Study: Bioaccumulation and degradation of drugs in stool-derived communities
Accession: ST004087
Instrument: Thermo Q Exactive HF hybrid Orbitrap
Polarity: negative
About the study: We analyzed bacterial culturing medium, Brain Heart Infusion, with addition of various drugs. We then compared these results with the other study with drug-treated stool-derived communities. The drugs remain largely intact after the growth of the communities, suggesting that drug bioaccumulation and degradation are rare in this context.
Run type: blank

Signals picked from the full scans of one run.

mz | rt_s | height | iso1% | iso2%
187.0183 | 92 | 6.6e4 | - | -
377.0441 | 92 | 4.5e4 | - | -
449.0436 | 92 | 3.7e4 | - | -
187.0383 | 92 | 3.6e4 | - | -
162.9981 | 92 | 3.5e4 | - | -
327.0104 | 92 | 3.3e4 | - | -
389.0253 | 92 | 3.3e4 | - | -
163.0397 | 92 | 3.2e4 | - | -
449.0251 | 92 | 3.0e4 | - | -
421.0126 | 92 | 3.0e4 | - | -
133.0075 | 92 | 2.7e4 | - | -
306.2192 | 93 | 5.5e4 | - | -
445.0318 | 93 | 4.3e4 | - | -
182.0066 | 93 | 3.8e4 | - | -
451.0397 | 93 | 3.4e4 | - | -
137.0237 | 93 | 1.3e5 | - | -
235.0199 | 93 | 4.5e4 | - | -
238.9949 | 93 | 4.3e4 | - | -
122.0321 | 93 | 3.8e4 | - | -
359.0165 | 93 | 3.7e4 | - | -
248.9991 | 93 | 3.4e4 | - | -
140.0347 | 93 | 3.2e4 | - | -
373.0318 | 93 | 3.2e4 | - | -
309.0196 | 93 | 3.0e4 | - | -
349.0493 | 93 | 3.0e4 | - | -
187.0608 | 93 | 2.5e4 | - | -
171.0069 | 93 | 7.7e4 | - | -
269.0225 | 93 | 4.6e4 | - | -
285.0369 | 93 | 4.5e4 | - | -
199.0973 | 93 | 3.9e4 | - | -
233.0242 | 93 | 3.8e4 | - | -
329.0256 | 93 | 3.5e4 | - | -
341.0254 | 93 | 3.5e4 | - | -
393.0190 | 93 | 3.4e4 | - | -
162.0166 | 93 | 3.2e4 | - | -
96.0083 | 93 | 3.1e4 | - | -
139.0005 | 93 | 2.9e4 | - | -
465.0192 | 93 | 2.8e4 | - | -
302.9910 | 93 | 2.8e4 | - | -
401.0252 | 94 | 5.8e4 | - | -
351.0284 | 94 | 5.0e4 | - | -
145.0075 | 94 | 4.8e4 | - | -
387.0101 | 94 | 4.7e4 | - | -
316.8745 | 94 | 4.2e4 | - | -
296.9989 | 94 | 4.1e4 | - | -
122.9748 | 94 | 4.0e4 | - | -
111.0081 | 94 | 3.9e4 | - | -
183.0071 | 94 | 3.5e4 | - | -
322.9973 | 94 | 3.1e4 | - | -
411.0461 | 94 | 3.1e4 | - | -
441.0200 | 94 | 3.1e4 | - | -
459.0476 | 94 | 2.9e4 | - | -
299.0325 | 94 | 3.9e4 | - | -
469.0306 | 94 | 3.4e4 | - | -
425.0254 | 94 | 3.0e4 | - | -
232.9248 | 94 | 2.6e4 | - | -
251.0593 | 94 | 4.9e4 | - | -
218.9885 | 94 | 3.5e4 | - | -
142.0503 | 94 | 2.8e4 | - | -
147.0057 | 94 | 2.7e4 | - | -
229.9159 | 94 | 4.9e4 | - | -
192.9926 | 94 | 4.0e4 | - | -
334.9973 | 94 | 3.8e4 | - | -
155.0707 | 94 | 3.2e4 | - | -
244.9855 | 95 | 6.3e4 | - | -
319.0216 | 95 | 5.0e4 | - | -
261.0180 | 95 | 4.3e4 | - | -
356.9998 | 95 | 4.0e4 | - | -
315.0094 | 95 | 4.0e4 | - | -
140.9962 | 95 | 3.7e4 | - | -
451.0224 | 95 | 3.6e4 | - | -
433.0127 | 95 | 3.5e4 | - | -
247.0200 | 95 | 3.4e4 | - | -
71.0129 | 95 | 3.3e4 | - | -
343.0035 | 95 | 3.2e4 | - | -
330.9581 | 95 | 2.9e4 | - | -
117.0150 | 95 | 2.8e4 | - | -
201.1129 | 95 | 2.7e4 | - | -
142.9954 | 95 | 5.8e4 | - | -
337.0127 | 95 | 5.7e4 | - | -
343.0214 | 95 | 5.4e4 | - | -
279.0083 | 95 | 5.4e4 | - | -
69.0053 | 95 | 4.7e4 | - | -
283.0017 | 95 | 4.2e4 | - | -
207.1388 | 95 | 4.1e4 | - | -
391.0231 | 95 | 4.1e4 | - | -
293.0250 | 95 | 4.1e4 | - | -
437.0242 | 95 | 4.1e4 | - | -
389.0063 | 95 | 4.0e4 | - | -
263.0350 | 95 | 3.6e4 | - | -
295.0411 | 95 | 3.4e4 | - | -
339.0273 | 95 | 3.3e4 | - | -
399.0465 | 95 | 3.0e4 | - | -
121.0399 | 95 | 2.9e4 | - | -
369.0192 | 95 | 5.9e4 | - | -
187.0020 | 95 | 3.9e4 | - | -
368.9997 | 95 | 3.8e4 | - | -
130.0866 | 95 | 3.3e4 | - | -
130.0503 | 95 | 2.9e4 | - | -
439.0229 | 95 | 2.8e4 | - | -
375.0280 | 96 | 4.4e4 | - | -
191.9279 | 96 | 4.1e4 | - | -
355.0036 | 96 | 3.8e4 | - | -
130.9567 | 96 | 2.9e4 | - | -
178.9770 | 96 | 2.6e4 | - | -
173.0226 | 96 | 6.5e4 | - | -
196.9466 | 96 | 4.2e4 | - | -
429.0198 | 96 | 4.0e4 | - | -
206.9884 | 96 | 3.7e4 | - | -
181.0115 | 96 | 3.4e4 | - | -
153.8993 | 96 | 3.4e4 | - | -
443.0355 | 96 | 2.9e4 | - | -
363.0089 | 96 | 2.6e4 | - | -
189.0175 | 96 | 5.5e4 | - | -
435.0279 | 96 | 3.7e4 | - | -
329.0256 | 96 | 3.7e4 | - | -
185.1179 | 96 | 3.3e4 | - | -
168.8865 | 96 | 2.9e4 | - | -
467.0345 | 96 | 2.8e4 | - | -
185.0065 | 96 | 3.1e4 | - | -
194.0819 | 97 | 2.7e4 | - | -
115.0028 | 97 | 6.8e4 | - | -
202.9974 | 97 | 5.7e4 | - | -
153.0299 | 97 | 4.7e4 | - | -
357.0186 | 97 | 4.0e4 | - | -
190.9785 | 97 | 3.7e4 | - | -
407.0346 | 97 | 3.3e4 | - | -
299.0325 | 97 | 2.8e4 | - | -
94.0290 | 97 | 2.8e4 | - | -
407.0168 | 97 | 2.4e4 | - | -
216.8768 | 98 | 8.8e4 | - | -
112.9891 | 98 | 8.0e4 | - | -
225.0155 | 98 | 3.0e4 | - | -
189.0765 | 98 | 2.6e4 | - | -
231.9248 | 98 | 2.4e4 | - | -
377.0067 | 98 | 4.3e4 | - | -
85.0035 | 98 | 2.9e4 | - | -
183.8479 | 98 | 2.5e4 | - | -
127.0031 | 98 | 2.4e4 | - | -
90.9866 | 98 | 8.1e4 | - | -
68.9843 | 98 | 4.8e4 | - | -
431.0160 | 98 | 4.7e4 | - | -
164.0159 | 98 | 4.4e4 | - | -
383.0345 | 98 | 4.4e4 | - | -
100.9526 | 98 | 4.0e4 | - | -
120.9899 | 98 | 3.9e4 | - | -
61.9784 | 98 | 3.7e4 | - | -
309.0191 | 98 | 3.5e4 | - | -
238.9950 | 98 | 3.4e4 | - | -
361.0322 | 98 | 3.3e4 | - | -
409.0501 | 98 | 2.8e4 | - | -
167.0155 | 98 | 2.7e4 | - | -
234.8720 | 98 | 2.7e4 | - | -
413.0431 | 98 | 2.7e4 | - | -
461.0436 | 98 | 2.4e4 | - | -
333.0011 | 98 | 2.3e4 | - | -
233.0043 | 98 | 4.0e4 | - | -
96.0083 | 98 | 3.2e4 | - | -
125.0048 | 98 | 3.1e4 | - | -
254.9763 | 98 | 3.0e4 | - | -
272.9996 | 98 | 2.9e4 | - | -
163.0396 | 98 | 2.8e4 | - | -
175.0607 | 99 | 5.8e4 | - | -
241.8989 | 99 | 3.8e4 | - | -
209.0851 | 99 | 3.5e4 | - | -
393.0194 | 99 | 2.9e4 | - | -
451.0223 | 99 | 2.9e4 | - | -
161.8419 | 99 | 2.7e4 | - | -
168.8865 | 99 | 3.5e4 | - | -
150.0012 | 99 | 3.2e4 | - | -
267.0259 | 99 | 3.2e4 | - | -
331.0031 | 99 | 3.2e4 | - | -
411.0460 | 99 | 2.9e4 | - | -
473.0267 | 99 | 2.1e4 | - | -
191.9279 | 99 | 4.0e4 | - | -
313.0119 | 99 | 3.9e4 | - | -
163.8389 | 99 | 3.0e4 | - | -
112.9896 | 100 | 1.1e5 | - | -
409.0314 | 100 | 4.0e4 | - | -
449.0435 | 100 | 3.2e4 | - | -
185.0025 | 100 | 3.2e4 | - | -
162.0165 | 100 | 3.1e4 | - | -
196.9208 | 100 | 2.9e4 | - | -
164.0348 | 100 | 2.8e4 | - | -
99.0443 | 100 | 2.7e4 | - | -
383.0510 | 100 | 2.6e4 | - | -
265.8775 | 100 | 1.3e5 | - | -
248.9991 | 100 | 3.1e4 | - | -
281.0053 | 100 | 3.0e4 | - | -
121.0099 | 100 | 2.8e4 | - | -
178.9770 | 100 | 2.4e4 | - | -
357.0379 | 100 | 2.3e4 | - | -
192.9926 | 100 | 3.4e4 | - | -
349.0303 | 100 | 3.2e4 | - | -
187.0384 | 100 | 2.8e4 | - | -
359.0336 | 100 | 2.7e4 | - | -
453.0192 | 100 | 2.5e4 | - | -
267.8745 | 101 | 4.9e4 | - | -
139.0007 | 101 | 3.0e4 | - | -
61.0093 | 101 | 2.8e4 | - | -
261.0183 | 101 | 2.8e4 | - | -
326.8303 | 101 | 2.4e4 | - | -
362.8757 | 101 | 7.1e4 | - | -
163.9282 | 101 | 6.6e4 | - | -
119.0342 | 101 | 5.4e4 | - | -
155.8736 | 101 | 4.5e4 | - | -
190.9783 | 101 | 4.0e4 | - | -
385.0127 | 101 | 3.7e4 | - | -
134.0136 | 101 | 3.6e4 | - | -
325.0117 | 101 | 3.5e4 | - | -
145.0075 | 101 | 3.2e4 | - | -
61.9967 | 101 | 3.0e4 | - | -
295.0207 | 101 | 2.9e4 | - | -
102.0189 | 101 | 2.7e4 | - | -
289.0283 | 101 | 2.6e4 | - | -
495.0288 | 101 | 2.4e4 | - | -
199.0222 | 101 | 2.2e4 | - | -
240.9253 | 101 | 3.8e4 | - | -
83.0242 | 101 | 3.2e4 | - | -
188.9840 | 101 | 2.9e4 | - | -
307.8562 | 101 | 2.7e4 | - | -
389.0256 | 101 | 2.5e4 | - | -
156.9959 | 101 | 2.4e4 | - | -
231.0873 | 101 | 2.3e4 | - | -
190.8815 | 101 | 4.1e4 | - | -
181.0113 | 101 | 3.4e4 | - | -
377.0242 | 101 | 2.7e4 | - | -
61.9788 | 101 | 2.7e4 | - | -
110.0239 | 102 | 2.7e4 | - | -
142.9782 | 102 | 7.0e4 | - | -
224.9086 | 102 | 4.0e4 | - | -
367.0215 | 102 | 3.0e4 | - | -
339.0274 | 102 | 2.8e4 | - | -
429.0203 | 102 | 2.8e4 | - | -
231.9248 | 102 | 2.1e4 | - | -
189.0401 | 102 | 8.5e4 | - | -
109.0099 | 102 | 4.9e4 | - | -
187.0021 | 102 | 3.5e4 | - | -
255.0077 | 102 | 3.4e4 | - | -
451.0395 | 102 | 3.4e4 | - | -
292.8963 | 102 | 3.3e4 | - | -
425.0254 | 102 | 3.2e4 | - | -
232.9249 | 102 | 3.1e4 | - | -
397.0138 | 102 | 3.0e4 | - | -
393.0197 | 102 | 3.0e4 | - | -
421.0132 | 102 | 3.0e4 | - | -
203.0134 | 102 | 2.9e4 | - | -
95.0242 | 102 | 2.9e4 | - | -
127.0506 | 102 | 2.8e4 | - | -
431.0527 | 102 | 2.7e4 | - | -
185.0065 | 102 | 2.6e4 | - | -
441.0202 | 102 | 2.6e4 | - | -
327.0274 | 102 | 2.2e4 | - | -
127.0030 | 102 | 2.2e4 | - | -
188.8611 | 102 | 3.8e4 | - | -
295.0413 | 102 | 2.7e4 | - | -
461.0267 | 102 | 2.6e4 | - | -
94.9797 | 103 | 6.6e4 | - | -
277.0122 | 103 | 3.4e4 | - | -
166.9956 | 103 | 3.2e4 | - | -
250.9949 | 103 | 2.2e4 | - | -
190.9760 | 103 | 5.1e4 | - | -
359.0170 | 103 | 3.8e4 | - | -
61.9963 | 103 | 3.5e4 | - | -
218.9884 | 103 | 3.3e4 | - | -
206.9882 | 103 | 2.9e4 | - | -
164.0348 | 103 | 2.5e4 | - | -
483.0289 | 103 | 2.3e4 | - | -
325.0309 | 103 | 2.3e4 | - | -
477.0380 | 103 | 3.9e4 | - | -
246.9555 | 103 | 3.1e4 | - | -
379.0400 | 103 | 3.1e4 | - | -
463.0229 | 103 | 2.8e4 | - | -
300.9242 | 103 | 2.5e4 | - | -
215.0510 | 103 | 2.3e4 | - | -
329.0258 | 104 | 2.9e4 | - | -
244.9597 | 104 | 2.8e4 | - | -
107.0121 | 104 | 2.8e4 | - | -
373.0319 | 104 | 2.3e4 | - | -
191.9279 | 104 | 4.4e4 | - | -
88.0079 | 104 | 3.5e4 | - | -
283.0020 | 104 | 3.3e4 | - | -
297.0188 | 104 | 3.3e4 | - | -
293.0250 | 104 | 3.0e4 | - | -
383.0514 | 104 | 2.5e4 | - | -
164.9965 | 104 | 2.3e4 | - | -
355.0044 | 104 | 3.3e4 | - | -
278.9290 | 104 | 2.7e4 | - | -
146.9051 | 105 | 3.5e4 | - | -
148.9182 | 105 | 3.2e4 | - | -
199.0222 | 105 | 2.9e4 | - | -
137.0237 | 105 | 1.1e5 | - | -
109.0098 | 105 | 6.0e4 | - | -
433.0318 | 105 | 3.6e4 | - | -
181.0114 | 105 | 3.3e4 | - | -
150.0012 | 105 | 2.9e4 | - | -
199.0021 | 105 | 2.6e4 | - | -
133.9911 | 105 | 2.6e4 | - | -
435.0283 | 105 | 2.4e4 | - | -
309.0201 | 105 | 2.0e4 | - | -
256.9207 | 105 | 2.7e4 | - | -
299.0328 | 105 | 2.6e4 | - | -
184.9927 | 106 | 3.8e4 | - | -
281.0055 | 106 | 3.0e4 | - | -
461.0444 | 106 | 2.1e4 | - | -
349.8674 | 106 | 7.6e4 | - | -
115.0697 | 106 | 3.0e4 | - | -
295.0412 | 106 | 2.7e4 | - | -
403.8317 | 106 | 2.6e4 | - | -
381.0364 | 106 | 2.4e4 | - | -
238.9132 | 106 | 5.6e4 | - | -
61.9788 | 106 | 3.1e4 | - | -
188.9414 | 106 | 2.2e4 | - | -
275.9061 | 106 | 5.3e4 | - | -
190.9786 | 106 | 4.8e4 | - | -
345.0378 | 106 | 3.6e4 | - | -
425.0252 | 106 | 2.5e4 | - | -
235.9085 | 106 | 4.9e4 | - | -
146.9705 | 106 | 3.7e4 | - | -
190.8818 | 106 | 3.6e4 | - | -
105.0164 | 106 | 3.6e4 | - | -
68.9847 | 106 | 3.0e4 | - | -
365.0075 | 106 | 2.6e4 | - | -
307.8561 | 106 | 2.6e4 | - | -
301.0483 | 106 | 2.6e4 | - | -
390.8376 | 106 | 2.2e4 | - | -
207.9184 | 107 | 2.1e5 | - | -
98.9060 | 107 | 4.9e4 | - | -
137.9905 | 107 | 3.6e4 | - | -
85.0035 | 107 | 2.9e4 | - | -
265.0307 | 107 | 2.7e4 | - | -
375.8452 | 107 | 2.7e4 | - | -
206.9884 | 107 | 2.6e4 | - | -
357.0192 | 107 | 2.3e4 | - | -
137.9859 | 107 | 4.1e4 | - | -
235.0198 | 107 | 3.4e4 | - | -
454.8291 | 107 | 3.3e4 | - | -
283.0017 | 107 | 2.9e4 | - | -
331.9326 | 107 | 2.8e4 | - | -
203.0134 | 107 | 2.7e4 | - | -
387.0104 | 107 | 2.6e4 | - | -
417.0190 | 107 | 2.5e4 | - | -
433.0485 | 107 | 2.4e4 | - | -
459.0476 | 107 | 2.3e4 | - | -
399.0274 | 107 | 2.1e4 | - | -
198.9540 | 107 | 4.0e4 | - | -
403.0218 | 107 | 3.8e4 | - | -
234.1580 | 107 | 3.8e4 | - | -
393.0189 | 107 | 3.2e4 | - | -
315.0102 | 107 | 2.9e4 | - | -
411.0295 | 107 | 2.8e4 | - | -
269.0223 | 107 | 2.8e4 | - | -
139.9863 | 107 | 2.7e4 | - | -
449.0437 | 107 | 2.2e4 | - | -
177.9027 | 107 | 2.1e4 | - | -
293.0255 | 107 | 2.1e4 | - | -
395.0159 | 107 | 2.0e4 | - | -
168.0298 | 107 | 3.6e4 | - | -
151.0007 | 107 | 2.9e4 | - | -
401.0060 | 107 | 2.7e4 | - | -
336.9931 | 107 | 2.7e4 | - | -
163.8390 | 107 | 2.4e4 | - | -
269.0420 | 108 | 3.0e4 | - | -
229.0095 | 108 | 3.0e4 | - | -
417.0375 | 108 | 2.8e4 | - | -
320.9988 | 108 | 2.2e4 | - | -
318.9760 | 108 | 7.9e4 | - | -
298.9184 | 108 | 3.7e4 | - | -
71.0129 | 108 | 2.3e4 | - | -
334.9976 | 108 | 2.8e4 | - | -
277.0116 | 108 | 2.7e4 | - | -
260.9166 | 108 | 2.6e4 | - | -
210.8838 | 109 | 3.9e4 | - | -
404.8462 | 109 | 2.6e4 | - | -
203.1596 | 109 | 1.8e5 | - | -
94.9797 | 109 | 6.7e4 | - | -
285.1263 | 109 | 5.1e4 | - | -
109.0099 | 109 | 4.3e4 | - | -
214.9258 | 109 | 2.1e4 | - | -
241.0329 | 109 | 4.2e4 | - | -
185.1179 | 109 | 3.4e4 | - | -
433.0127 | 109 | 2.9e4 | - | -
265.1481 | 109 | 2.6e4 | - | -
308.9472 | 109 | 2.2e4 | - | -
409.0138 | 109 | 2.1e4 | - | -
379.0398 | 110 | 2.4e4 | - | -
138.8594 | 110 | 2.3e4 | - | -
139.9983 | 110 | 3.2e4 | - | -
377.0253 | 110 | 2.8e4 | - | -
429.0371 | 110 | 2.6e4 | - | -
110.0240 | 110 | 2.5e4 | - | -
83.0242 | 110 | 2.5e4 | - | -
121.0100 | 110 | 2.4e4 | - | -
188.9840 | 110 | 3.3e4 | - | -
311.0808 | 110 | 3.1e4 | - | -
269.0422 | 110 | 3.0e4 | - | -
61.0093 | 110 | 2.8e4 | - | -
451.0395 | 110 | 2.7e4 | - | -
296.9991 | 110 | 2.6e4 | - | -
435.0284 | 110 | 2.5e4 | - | -
